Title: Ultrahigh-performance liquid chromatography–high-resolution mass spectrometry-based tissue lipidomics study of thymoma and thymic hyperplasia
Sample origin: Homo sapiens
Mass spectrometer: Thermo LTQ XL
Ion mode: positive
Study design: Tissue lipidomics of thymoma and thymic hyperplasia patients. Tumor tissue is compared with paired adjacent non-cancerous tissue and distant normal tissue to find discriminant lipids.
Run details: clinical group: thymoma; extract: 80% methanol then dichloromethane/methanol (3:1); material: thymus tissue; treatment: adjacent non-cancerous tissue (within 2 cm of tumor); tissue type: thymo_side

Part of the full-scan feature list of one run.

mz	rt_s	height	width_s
540.533	579	7.9e3	14
688.585	579	6.5e3	16
176.106	579	3.1e3	34
728.601	579	3.1e3	16
585.590	579	3.0e3	11
660.554	580	6.6e3	12
658.538	581	1.4e4	13
750.600	581	5.8e3	17
686.570	582	1.4e4	14
794.565	582	5.7e3	15
790.531	583	3.0e3	16
712.585	587	1.1e4	16
102.126	587	4.5e3	17
117.146	587	2.8e3	113
684.554	588	7.5e3	14
795.569	588	3.1e3	16
123.055	589	4.5e4	299
196.815	589	5.4e3	7
796.618	589	3.0e3	16
713.588	590	4.7e3	17
776.614	592	8.8e3	17
240.180	593	7.7e3	126
1018.752	593	3.5e3	21
733.620	596	5.1e4	15
116.143	596	4.3e4	305
650.569	597	3.7e3	15
970.768	597	3.5e3	63
197.128	598	3.6e3	6
622.538	598	3.1e3	12
356.351	598	2.9e3	15
640.622	599	2.1e4	15
384.934	599	8.9e3	98
196.808	600	5.6e3	3
116.081	600	4.3e3	86
198.701	600	3.8e3	20
718.572	600	3.7e3	12
102.128	601	6.7e3	9
522.595	602	9.6e3	21
172.133	602	8.1e3	280
149.128	604	3.1e3	40
